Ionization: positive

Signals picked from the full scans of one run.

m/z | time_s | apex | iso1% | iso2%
391.273 | 823 | 3.0e1 | - | -
238.197 | 823 | 2.8e1 | - | -
263.235 | 823 | 2.6e1 | - | -
336.319 | 823 | 2.4e1 | - | -
141.983 | 823 | 2.9e1 | - | -
100.957 | 824 | 2.7e1 | - | -
284.909 | 824 | 3.4e1 | - | -
114.956 | 824 | 2.5e1 | - | -
140.995 | 825 | 6.8e1 | - | -
608.250 | 826 | 3.5e1 | - | -
733.558 | 826 | 2.5e1 | - | -
183.960 | 826 | 2.4e1 | - | -
524.377 | 826 | 3.5e1 | - | -
638.274 | 827 | 4.3e1 | - | -
142.993 | 827 | 2.3e1 | - | -
263.232 | 828 | 3.9e1 | - | -
244.882 | 829 | 2.6e1 | - | -
177.053 | 830 | 6.8e1 | 18 | -
317.204 | 830 | 3.8e1 | - | -
649.410 | 830 | 3.7e1 | - | -
524.365 | 830 | 3.1e1 | - | -
616.410 | 830 | 7.2e1 | - | -
381.235 | 830 | 3.7e1 | - | -
142.988 | 830 | 3.4e1 | - | -
399.247 | 830 | 3.2e1 | - | -
635.423 | 830 | 3.0e1 | - | -
382.241 | 831 | 3.2e1 | - | -
383.252 | 831 | 4.5e1 | - | -
284.912 | 831 | 2.8e1 | - | -
601.414 | 831 | 2.4e1 | - | -
102.506 | 831 | 2.4e1 | - | -
281.261 | 832 | 5.1e1 | - | -
614.468 | 832 | 3.2e1 | - | -
631.400 | 832 | 2.6e1 | - | -
615.405 | 832 | 7.1e1 | - | -
391.280 | 833 | 3.5e1 | - | -
140.989 | 833 | 7.6e1 | - | -
181.120 | 833 | 2.8e1 | - | -
618.410 | 834 | 2.8e1 | - | -
443.328 | 834 | 2.9e1 | - | -
